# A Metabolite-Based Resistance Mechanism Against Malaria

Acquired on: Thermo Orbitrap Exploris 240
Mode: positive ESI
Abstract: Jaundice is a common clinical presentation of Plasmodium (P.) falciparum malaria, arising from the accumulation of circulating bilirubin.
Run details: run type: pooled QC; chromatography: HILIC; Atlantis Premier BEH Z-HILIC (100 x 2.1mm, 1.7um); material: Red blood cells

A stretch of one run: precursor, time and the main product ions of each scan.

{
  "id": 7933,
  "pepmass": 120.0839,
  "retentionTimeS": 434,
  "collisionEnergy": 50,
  "mz": [45.4117, 45.4918, 69.6095, 73.0750, 76.1139, 120.0818],
  "intensity": [62, 65, 61, 81, 72, 100]
}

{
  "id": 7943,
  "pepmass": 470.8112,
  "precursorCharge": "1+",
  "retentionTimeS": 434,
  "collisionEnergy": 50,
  "mz": [51.4514, 82.7851, 121.1641, 167.0044, 267.8043, 351.4521],
  "intensity": [90, 100, 80, 92, 90, 85]
}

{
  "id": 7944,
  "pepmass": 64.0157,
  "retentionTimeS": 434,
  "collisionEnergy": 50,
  "mz": [49.0872, 50.1746, 60.8169],
  "intensity": [100, 87, 90]
}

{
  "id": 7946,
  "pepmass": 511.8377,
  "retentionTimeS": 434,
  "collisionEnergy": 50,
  "mz": [61.3055, 114.4938, 152.7853, 173.7535, 262.1305],
  "intensity": [81, 79, 78, 100, 88]
}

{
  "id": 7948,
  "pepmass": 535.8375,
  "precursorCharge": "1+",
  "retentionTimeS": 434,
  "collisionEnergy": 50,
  "mz": [60.3857, 62.5088, 66.3168, 103.6795, 123.7845, 187.9583, 206.7919, 246.4108, 309.3210],
  "intensity": [71, 66, 73, 77, 78, 86, 73, 70, 100]
}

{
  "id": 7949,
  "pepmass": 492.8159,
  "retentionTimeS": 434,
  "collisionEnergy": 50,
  "mz": [76.0262, 85.8523, 104.7208, 144.1979, 231.3356, 318.8155, 402.3891],
  "intensity": [82, 76, 73, 79, 78, 100, 88]
}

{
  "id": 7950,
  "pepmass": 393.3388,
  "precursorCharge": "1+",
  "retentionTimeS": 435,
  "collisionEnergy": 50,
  "mz": [81.9990, 141.1695, 250.1601, 251.1673, 253.3035, 322.2526],
  "intensity": [10, 11, 15, 19, 10, 100]
}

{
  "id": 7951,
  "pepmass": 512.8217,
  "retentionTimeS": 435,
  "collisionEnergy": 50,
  "mz": [237.0959, 237.7881, 330.8116, 387.1916],
  "intensity": [94, 88, 93, 100]
}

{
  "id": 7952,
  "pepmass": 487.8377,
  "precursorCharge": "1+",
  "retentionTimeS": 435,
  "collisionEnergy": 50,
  "mz": [61.0335, 68.9279, 98.9103, 162.1265],
  "intensity": [73, 81, 100, 86]
}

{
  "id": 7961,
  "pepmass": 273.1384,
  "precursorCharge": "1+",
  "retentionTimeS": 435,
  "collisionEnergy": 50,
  "mz": [56.7650, 58.5938, 68.1495, 70.3856, 71.1204, 96.0037, 111.4019, 132.7729, 242.6567, 273.1363],
  "intensity": [84, 79, 88, 99, 83, 78, 79, 89, 86, 100]
}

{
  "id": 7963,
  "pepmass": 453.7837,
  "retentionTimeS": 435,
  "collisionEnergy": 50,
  "mz": [202.0557, 210.9583, 215.9585, 412.0884],
  "intensity": [77, 80, 100, 80]
}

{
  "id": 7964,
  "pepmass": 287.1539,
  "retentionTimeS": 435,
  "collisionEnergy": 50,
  "mz": [83.9476, 97.0052, 141.0680, 177.0670, 180.0809, 181.0880],
  "intensity": [40, 45, 35, 82, 100, 40]
}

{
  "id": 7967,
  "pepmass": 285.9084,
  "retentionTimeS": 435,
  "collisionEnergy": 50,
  "mz": [97.0061, 148.0575, 171.0203],
  "intensity": [100, 92, 88]
}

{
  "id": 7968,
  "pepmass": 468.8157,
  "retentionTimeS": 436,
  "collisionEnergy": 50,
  "mz": [50.7047, 51.9259, 58.7588, 60.3636, 109.6657, 377.3475],
  "intensity": [86, 74, 87, 92, 92, 100]
}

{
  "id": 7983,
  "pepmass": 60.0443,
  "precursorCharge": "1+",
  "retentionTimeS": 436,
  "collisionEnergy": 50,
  "mz": [42.0338, 43.0178, 60.0443],
  "intensity": [2, 36, 100]
}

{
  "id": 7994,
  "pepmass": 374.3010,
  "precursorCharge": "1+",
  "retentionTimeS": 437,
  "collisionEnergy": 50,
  "mz": [76.8081, 80.0342, 108.6141, 113.5355, 142.7012, 144.5361, 185.8439],
  "intensity": [83, 100, 89, 98, 81, 90, 89]
}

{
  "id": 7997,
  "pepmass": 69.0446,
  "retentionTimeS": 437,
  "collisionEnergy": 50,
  "mz": [56.5289, 58.3354, 63.2872, 69.0447],
  "intensity": [10, 14, 11, 100]
}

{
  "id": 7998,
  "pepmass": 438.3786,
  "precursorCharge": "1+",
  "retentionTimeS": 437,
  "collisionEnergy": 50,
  "mz": [51.9146, 52.0771, 53.1398, 54.7464, 57.4709, 70.8749, 137.6173, 198.0793, 212.6390, 363.5727],
  "intensity": [97, 100, 99, 98, 81, 92, 86, 95, 99, 100]
}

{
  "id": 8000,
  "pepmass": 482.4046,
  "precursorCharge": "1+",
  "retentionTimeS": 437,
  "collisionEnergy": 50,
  "mz": [89.0600, 111.9033, 137.1535, 291.2079],
  "intensity": [100, 85, 75, 90]
}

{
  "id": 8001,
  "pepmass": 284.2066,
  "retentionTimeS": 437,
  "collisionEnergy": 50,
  "mz": [52.7650, 55.6266, 77.7791, 80.4109, 92.4251, 94.9033, 160.6361],
  "intensity": [85, 100, 100, 79, 91, 100, 84]
}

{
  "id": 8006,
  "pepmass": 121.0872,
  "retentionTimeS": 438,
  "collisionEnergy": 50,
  "mz": [45.4826, 53.2392, 56.7088, 57.4840, 58.7850, 74.0786, 121.0874],
  "intensity": [5, 5, 6, 5, 5, 100, 42]
}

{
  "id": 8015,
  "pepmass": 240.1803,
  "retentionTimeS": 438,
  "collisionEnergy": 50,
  "mz": [58.0651, 112.3440, 114.7044, 126.9775, 138.8951, 173.2929],
  "intensity": [100, 82, 83, 75, 76, 74]
}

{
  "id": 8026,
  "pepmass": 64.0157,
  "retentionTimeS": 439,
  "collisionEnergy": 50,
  "mz": [40.9435],
  "intensity": [100]
}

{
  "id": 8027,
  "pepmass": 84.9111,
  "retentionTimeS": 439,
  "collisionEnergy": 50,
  "mz": [42.8850, 47.4420, 50.4416, 66.1155, 84.9112],
  "intensity": [2, 2, 2, 2, 100]
}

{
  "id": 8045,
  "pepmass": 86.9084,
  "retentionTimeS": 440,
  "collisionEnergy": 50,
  "mz": [53.1643, 86.9085],
  "intensity": [2, 100]
}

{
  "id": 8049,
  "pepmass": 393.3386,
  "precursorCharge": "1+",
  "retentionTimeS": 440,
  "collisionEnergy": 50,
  "mz": [51.4867, 52.5454, 92.8557, 186.5936, 207.8715, 322.2518],
  "intensity": [16, 16, 19, 15, 18, 100]
}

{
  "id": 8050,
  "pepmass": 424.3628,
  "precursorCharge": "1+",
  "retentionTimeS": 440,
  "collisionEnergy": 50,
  "mz": [52.4504, 54.6149, 81.8563, 94.7866, 94.8846, 100.5060, 107.6820, 125.7603, 155.3354],
  "intensity": [80, 80, 90, 72, 97, 78, 100, 73, 79]
}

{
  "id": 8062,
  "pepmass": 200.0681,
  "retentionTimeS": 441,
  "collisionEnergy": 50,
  "mz": [282.0083, 312.2221, 347.5747, 373.4934, 411.4919, 686.6051, 1065.0139, 1293.8392, 1478.3981, 1497.8564, 1746.0920, 2172.3621, 2388.9297, 2442.7864, 2597.5332, 2865.5347, 3187.7366, 3189.3110],
  "intensity": [81, 84, 81, 82, 83, 83, 82, 82, 98, 81, 88, 99, 86, 95, 90, 86, 85, 100]
}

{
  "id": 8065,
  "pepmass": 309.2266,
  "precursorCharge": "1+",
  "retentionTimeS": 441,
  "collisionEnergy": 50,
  "mz": [62.0175, 107.4797, 122.7233, 122.8235],
  "intensity": [100, 100, 100, 91]
}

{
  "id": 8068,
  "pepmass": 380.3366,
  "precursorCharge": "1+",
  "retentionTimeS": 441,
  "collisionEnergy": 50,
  "mz": [136.1158, 148.4425],
  "intensity": [92, 100]
}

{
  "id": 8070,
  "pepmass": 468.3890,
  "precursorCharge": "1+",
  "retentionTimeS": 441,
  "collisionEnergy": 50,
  "mz": [58.1239, 73.7401, 100.6809, 174.1911, 331.1695, 343.6428],
  "intensity": [80, 86, 85, 99, 100, 94]
}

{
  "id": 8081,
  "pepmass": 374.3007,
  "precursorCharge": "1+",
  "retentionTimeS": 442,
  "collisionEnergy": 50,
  "mz": [60.1118, 72.5307, 140.6861, 193.2660, 224.3374, 250.0854],
  "intensity": [72, 85, 71, 66, 100, 77]
}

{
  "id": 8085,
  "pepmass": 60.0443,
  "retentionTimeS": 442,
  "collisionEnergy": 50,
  "mz": [42.0337, 43.0178, 47.0537, 60.0443],
  "intensity": [2, 33, 1, 100]
}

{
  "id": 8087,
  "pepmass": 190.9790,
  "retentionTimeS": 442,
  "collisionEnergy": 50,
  "mz": [72.7079, 118.6550, 157.1215],
  "intensity": [84, 92, 100]
}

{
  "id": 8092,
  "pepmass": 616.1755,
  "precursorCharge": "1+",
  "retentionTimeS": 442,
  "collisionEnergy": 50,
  "mz": [88.0230, 467.0970, 483.1261, 497.1426, 498.1509, 557.1627, 616.1749],
  "intensity": [10, 11, 16, 53, 90, 75, 100]
}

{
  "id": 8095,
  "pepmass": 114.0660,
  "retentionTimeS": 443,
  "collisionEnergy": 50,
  "mz": [40.9485, 43.0180, 44.0494, 72.0808, 114.0664],
  "intensity": [10, 12, 100, 37, 78]
}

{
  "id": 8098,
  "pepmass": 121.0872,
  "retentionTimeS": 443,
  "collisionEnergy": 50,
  "mz": [60.6790, 60.6938, 74.0786, 100.2880, 121.0874],
  "intensity": [9, 9, 100, 10, 23]
}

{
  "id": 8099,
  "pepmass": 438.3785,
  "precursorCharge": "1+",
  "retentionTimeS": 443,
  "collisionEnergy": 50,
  "mz": [57.0880, 67.0158, 146.9307, 425.7978],
  "intensity": [97, 81, 100, 90]
}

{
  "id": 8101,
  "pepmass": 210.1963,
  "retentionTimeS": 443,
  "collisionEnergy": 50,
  "mz": [62.9604, 69.5461, 110.2572, 140.5388],
  "intensity": [70, 70, 100, 65]
}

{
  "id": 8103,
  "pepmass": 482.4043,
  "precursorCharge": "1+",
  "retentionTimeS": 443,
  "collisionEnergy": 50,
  "mz": [60.0604, 89.0598, 155.9573, 224.1963],
  "intensity": [53, 100, 61, 69]
}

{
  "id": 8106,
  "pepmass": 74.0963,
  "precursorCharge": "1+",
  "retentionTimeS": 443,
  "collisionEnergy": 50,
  "mz": [46.0651, 74.0964],
  "intensity": [11, 100]
}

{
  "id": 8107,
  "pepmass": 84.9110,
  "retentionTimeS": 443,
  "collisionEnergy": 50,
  "mz": [84.9112, 84.9324],
  "intensity": [100, 1]
}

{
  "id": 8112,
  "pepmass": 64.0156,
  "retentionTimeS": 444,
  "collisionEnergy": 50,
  "mz": [49.5742, 52.6736],
  "intensity": [98, 100]
}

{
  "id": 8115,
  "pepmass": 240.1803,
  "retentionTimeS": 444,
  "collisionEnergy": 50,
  "mz": [56.5633, 65.0199, 68.5364, 105.3086],
  "intensity": [98, 100, 92, 84]
}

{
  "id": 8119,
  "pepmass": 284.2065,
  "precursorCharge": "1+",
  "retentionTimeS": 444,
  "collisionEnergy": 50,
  "mz": [84.5802, 89.6681, 104.5666, 106.2095, 131.2089, 135.2965, 136.7663, 150.8876, 159.3200],
  "intensity": [86, 80, 86, 85, 100, 81, 91, 86, 95]
}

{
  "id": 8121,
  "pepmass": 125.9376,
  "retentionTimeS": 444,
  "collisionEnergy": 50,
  "mz": [40.3246, 66.0369, 67.5289, 74.1515, 78.7083, 80.4725, 84.9114],
  "intensity": [25, 33, 24, 26, 25, 26, 100]
}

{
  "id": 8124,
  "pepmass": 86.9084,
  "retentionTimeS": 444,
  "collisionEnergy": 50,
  "mz": [67.0764, 86.9085],
  "intensity": [1, 100]
}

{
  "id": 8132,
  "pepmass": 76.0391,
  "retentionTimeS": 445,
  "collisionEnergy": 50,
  "mz": [58.0653, 76.0395],
  "intensity": [63, 100]
}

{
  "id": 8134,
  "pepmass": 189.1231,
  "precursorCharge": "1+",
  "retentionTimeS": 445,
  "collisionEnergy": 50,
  "mz": [63.0599, 65.1216, 130.0505, 131.4474],
  "intensity": [95, 93, 100, 95]
}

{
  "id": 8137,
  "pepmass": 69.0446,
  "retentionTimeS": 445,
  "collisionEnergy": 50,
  "mz": [51.3779, 51.5360, 69.0447],
  "intensity": [9, 9, 100]
}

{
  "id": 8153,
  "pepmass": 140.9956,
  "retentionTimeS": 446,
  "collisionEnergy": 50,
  "mz": [40.9664, 46.9921, 81.0431, 117.9696],
  "intensity": [83, 82, 92, 100]
}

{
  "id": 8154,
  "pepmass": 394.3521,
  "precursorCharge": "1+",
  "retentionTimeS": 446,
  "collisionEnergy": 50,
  "mz": [53.7323, 60.0590, 78.9020, 133.3992],
  "intensity": [100, 93, 100, 95]
}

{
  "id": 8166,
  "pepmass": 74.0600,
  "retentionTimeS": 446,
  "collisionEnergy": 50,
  "mz": [46.0651, 74.0599],
  "intensity": [100, 8]
}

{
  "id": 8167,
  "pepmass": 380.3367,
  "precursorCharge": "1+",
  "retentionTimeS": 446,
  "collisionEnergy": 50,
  "mz": [51.4789, 56.7146, 56.9582, 57.8853, 74.0362, 83.0705, 94.5244, 177.7499, 192.6351],
  "intensity": [87, 84, 72, 77, 97, 95, 95, 100, 81]
}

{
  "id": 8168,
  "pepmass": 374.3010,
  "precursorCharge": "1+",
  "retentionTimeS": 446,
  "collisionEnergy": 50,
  "mz": [58.4663, 66.1078, 104.5117, 180.3052, 182.1125, 290.2663],
  "intensity": [87, 83, 92, 90, 94, 100]
}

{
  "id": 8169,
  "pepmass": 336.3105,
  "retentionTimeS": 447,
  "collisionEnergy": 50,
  "mz": [57.5043, 59.8302, 84.0231, 183.1902, 262.5123, 280.8734],
  "intensity": [95, 80, 90, 100, 86, 93]
}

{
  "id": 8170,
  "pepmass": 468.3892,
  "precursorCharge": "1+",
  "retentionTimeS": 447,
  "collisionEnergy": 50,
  "mz": [155.9045, 253.1883, 259.7368, 388.8808],
  "intensity": [72, 99, 78, 100]
}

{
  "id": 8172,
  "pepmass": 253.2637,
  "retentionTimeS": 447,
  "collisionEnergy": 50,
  "mz": [90.0463, 94.8747, 94.8830, 95.8556, 253.2638],
  "intensity": [25, 22, 19, 25, 100]
}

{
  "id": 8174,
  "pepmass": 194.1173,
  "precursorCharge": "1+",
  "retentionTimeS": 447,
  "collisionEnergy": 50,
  "mz": [58.0651, 107.0495, 135.0439, 194.1173],
  "intensity": [34, 19, 100, 76]
}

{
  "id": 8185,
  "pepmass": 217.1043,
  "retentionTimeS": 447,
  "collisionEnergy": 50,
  "mz": [54.9570, 71.8612, 76.1172, 113.7208, 217.1046],
  "intensity": [59, 51, 54, 54, 100]
}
